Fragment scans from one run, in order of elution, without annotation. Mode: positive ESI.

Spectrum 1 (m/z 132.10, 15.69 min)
	62.9286,100
	103.9570,42
	90.8986,10
	72.9346,6

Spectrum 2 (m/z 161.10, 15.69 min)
	133.0620,100
	115.0516,40
	57.9350,38
	119.1020,27

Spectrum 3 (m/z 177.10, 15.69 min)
	135.9276,100
	149.0262,54
	94.9032,27
	94.8961,25
	91.0567,14
	59.9276,12
	131.0788,9
	100.9564,8
	98.9581,8
	93.0327,7
	159.0797,7
	65.0390,6
	117.0757,5
	144.0942,3
	77.0385,2

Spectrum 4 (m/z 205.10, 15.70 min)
	123.0788,100
	149.0242,30
	73.9531,23
	139.0549,14
	117.9578,6

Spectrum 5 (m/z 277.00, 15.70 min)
	119.0845,100
	235.1752,94
	109.1001,85
	173.8604,81
	91.0575,78
	127.8586,69
	259.1996,66
	149.1300,50
	259.2162,49
	163.1481,26

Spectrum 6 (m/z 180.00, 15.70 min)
	120.0845,100

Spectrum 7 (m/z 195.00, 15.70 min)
	167.0690,100
	95.0478,62
	121.0283,55
	77.0388,35
	149.0576,34
	93.0356,16
	167.0995,16
	65.0403,13
	51.0249,11
	139.0357,9
	152.0621,8
	163.0763,5
	89.0565,4
	121.0687,2
	67.0533,1

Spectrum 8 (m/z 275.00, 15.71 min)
	171.1010,100
	58.0697,58
	125.8744,34
	127.8849,23
	125.0925,23
	113.0587,22
	79.0531,18
	217.1311,15
	171.8820,13

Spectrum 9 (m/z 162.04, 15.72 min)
	73.0278,100
	116.0692,63
	70.0656,21
	58.9459,13
	126.9692,13
	99.9682,12
	147.1098,12
	57.9330,12
	115.9588,11
	130.0659,8
	77.0354,4
	132.0795,3
	131.0708,3
	72.0437,2

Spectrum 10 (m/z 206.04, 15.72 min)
	206.1265,100

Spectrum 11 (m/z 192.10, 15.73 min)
	105.9560,100
	91.0514,46

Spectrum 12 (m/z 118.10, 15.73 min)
	58.0648,100
	59.0730,37
	59.9292,19
	76.9332,13
	61.9266,9
	72.9351,7
	57.9332,2
	55.9362,2

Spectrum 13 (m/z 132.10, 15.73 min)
	62.9273,100
	103.9534,50
	62.9366,17
	86.0992,15
	72.9361,5
	55.9330,4

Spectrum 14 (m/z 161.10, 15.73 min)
	133.0653,100
	146.0877,99
	133.0994,53
	116.0596,39
	79.0530,16
	73.9328,16
	128.0646,10
	91.0500,9

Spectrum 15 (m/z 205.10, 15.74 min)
	123.0831,100
	149.0210,25
	146.0604,24
	149.0279,18
	121.0346,16
	131.0772,6
	115.9626,5
	57.0688,4

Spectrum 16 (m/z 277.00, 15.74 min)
	259.1304,100
	203.0706,89
	83.0456,76
	133.1002,72
	67.0550,68
	95.0854,40
	91.0534,40
	235.1753,32
	217.1249,31
	199.0197,29
	145.1041,25
	79.0537,18

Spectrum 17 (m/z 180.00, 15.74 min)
	53.9441,100

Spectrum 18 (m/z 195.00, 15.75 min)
	167.0698,100
	95.0483,81
	121.0294,51
	77.0378,46
	149.0573,34
	65.0384,13
	163.0740,11
	135.0427,7
	93.0421,4
	61.9283,3
	51.0223,3
	137.0965,3
	65.0447,2
	97.8899,2
	177.1291,2
	152.0653,2
	121.0641,2
	105.0680,2
	89.0662,1

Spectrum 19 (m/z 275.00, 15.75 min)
	257.1856,100
	257.2309,80
	243.1219,78
	215.8667,73
	133.0945,58
	115.0554,40
	163.0742,16

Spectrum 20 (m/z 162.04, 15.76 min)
	73.0276,100
	116.0711,27
	146.0958,25
	70.0639,21
	98.9633,14
	116.0811,12
	115.9680,10
	132.0820,5
	57.9316,5
	126.9724,4
	58.9411,3
	147.1021,3
	99.9689,2

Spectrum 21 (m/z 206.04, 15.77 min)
	117.0559,100

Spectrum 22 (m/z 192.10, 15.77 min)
	192.0973,100

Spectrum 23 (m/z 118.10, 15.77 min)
	58.0650,100
	59.0711,30
	76.9328,17
	89.9391,13
	59.9288,12
	72.9403,8
	56.9405,7
	61.9265,7
	57.9332,5
	87.9342,5
	59.0791,4
	83.9285,4
	71.9354,2
	56.0488,1

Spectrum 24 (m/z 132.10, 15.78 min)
	62.9279,100
	103.9567,28
	63.9254,5
	61.9300,5
	90.9050,4
	90.9384,3

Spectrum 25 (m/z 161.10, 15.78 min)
	133.0627,100
	161.1038,89
	77.0367,50
	119.0820,28
	105.0693,26

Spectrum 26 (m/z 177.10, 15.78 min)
	149.0253,100
	135.9216,58
	121.0311,52
	94.9014,45
	149.0181,40
	135.9294,39
	159.0793,35
	65.0384,33
	159.1246,23
	81.0682,12
	131.0870,5

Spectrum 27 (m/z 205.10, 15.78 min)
	123.0830,100
	81.0676,79

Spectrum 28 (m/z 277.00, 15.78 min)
	235.1547,100
	93.1042,18
	189.0885,13

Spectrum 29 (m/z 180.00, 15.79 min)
	108.0793,100
	165.0921,31

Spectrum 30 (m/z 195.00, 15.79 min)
	167.0683,100
	121.0285,100
	95.0494,87
	149.0628,68
	77.0398,51
	65.0395,38
	139.0368,24
	89.0556,22
	93.0340,15
	163.0746,15
	135.1100,14
	91.0551,11
	67.0534,7
	93.0429,6
	55.0556,2

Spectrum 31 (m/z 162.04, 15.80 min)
	73.0265,100
	116.0697,37
	58.9424,20
	116.0796,18
	57.9330,16
	117.0621,8

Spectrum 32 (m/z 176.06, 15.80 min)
	93.9028,100

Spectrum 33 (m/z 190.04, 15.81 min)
	148.8941,100

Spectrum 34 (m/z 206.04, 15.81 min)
	160.0966,100
	124.0812,88

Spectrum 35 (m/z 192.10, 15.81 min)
	192.1718,100

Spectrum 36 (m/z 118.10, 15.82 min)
	58.0644,100
	59.0732,22
	76.9341,21
	59.9301,15
	89.9332,9
	61.9260,6
	55.9359,5
	100.9552,2
	59.0502,2
	57.9339,2

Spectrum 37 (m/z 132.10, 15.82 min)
	62.9285,100
	103.9549,15
	102.9566,5

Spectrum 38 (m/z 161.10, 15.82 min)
	133.0989,100
	133.0673,67
	118.0416,63

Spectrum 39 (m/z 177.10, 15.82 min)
	149.0236,100
	135.9227,31
	77.0387,24

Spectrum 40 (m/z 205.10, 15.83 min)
	91.0563,100
	123.0803,70

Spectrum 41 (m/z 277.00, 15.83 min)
	277.1536,100
	277.1113,85

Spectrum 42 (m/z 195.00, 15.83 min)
	121.0282,100
	167.0697,82
	77.0377,69
	95.0508,66
	135.1110,42
	149.0603,38
	65.0366,22
	133.0839,21
	89.0569,17
	123.0808,15

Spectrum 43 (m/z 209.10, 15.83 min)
	77.0412,100

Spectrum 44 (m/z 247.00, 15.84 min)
	247.1341,100
	247.1718,100

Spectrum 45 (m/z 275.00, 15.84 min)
	173.0973,100
	55.0505,85
	91.0536,72
	55.0552,56
	148.9639,46
	131.0871,43

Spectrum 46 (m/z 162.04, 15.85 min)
	73.0282,100
	116.0708,76
	70.0672,29

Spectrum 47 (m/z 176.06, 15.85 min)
	176.1350,100

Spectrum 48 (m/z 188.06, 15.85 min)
	59.9293,100

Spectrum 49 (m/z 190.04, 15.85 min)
	103.9563,100

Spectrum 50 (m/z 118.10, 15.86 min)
	58.0661,100
	59.0739,26
	59.9303,12
	72.0781,9
	61.9285,6
	72.9393,2
	58.9407,2

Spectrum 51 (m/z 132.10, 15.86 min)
	62.9274,100
	103.9570,20
	62.9816,3

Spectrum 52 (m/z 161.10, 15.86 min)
	117.0705,100
	77.0412,81
	105.0689,63

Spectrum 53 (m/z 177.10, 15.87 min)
	149.0229,100
	65.0352,56
	91.0550,55
	79.0520,12

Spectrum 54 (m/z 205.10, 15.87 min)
	123.0894,100
	149.0191,37
	149.0363,12

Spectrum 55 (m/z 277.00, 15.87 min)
	174.4241,100
	79.0539,17

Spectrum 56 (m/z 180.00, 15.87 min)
	119.1006,100

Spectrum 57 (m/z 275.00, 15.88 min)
	141.5430,100
	215.8612,62

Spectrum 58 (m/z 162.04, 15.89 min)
	73.0264,100
	116.0712,68
	57.9321,13
	130.0684,10
	70.0644,7

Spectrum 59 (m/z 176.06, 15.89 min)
	146.1049,100
	160.1091,60
	93.8992,11

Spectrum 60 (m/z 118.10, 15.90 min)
	58.0641,100
	59.0719,22
	76.9312,19
	59.9284,12
	61.9257,4
	57.9321,2
	71.9273,2

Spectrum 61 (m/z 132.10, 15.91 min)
	62.9283,100
	103.9518,43
	61.9283,12
	102.9511,5

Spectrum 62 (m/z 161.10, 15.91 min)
	161.0978,100
	133.0649,71
	146.0827,39
	145.0744,31
	128.0590,29
	78.9288,12

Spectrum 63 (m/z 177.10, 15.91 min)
	149.0237,100
	121.0982,32
	135.9267,28
	91.0601,18
	57.9344,11
	94.8976,5
	94.9058,5

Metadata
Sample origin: Mus musculus
Acquired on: ABI Sciex 5600 TripleTOF
Study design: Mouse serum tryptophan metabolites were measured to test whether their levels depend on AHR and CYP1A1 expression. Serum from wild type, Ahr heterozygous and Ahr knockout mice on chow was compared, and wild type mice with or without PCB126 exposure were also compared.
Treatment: none (chow diet)
Genotype: Ahr knockout (Ahr-/-)
Material: serum
This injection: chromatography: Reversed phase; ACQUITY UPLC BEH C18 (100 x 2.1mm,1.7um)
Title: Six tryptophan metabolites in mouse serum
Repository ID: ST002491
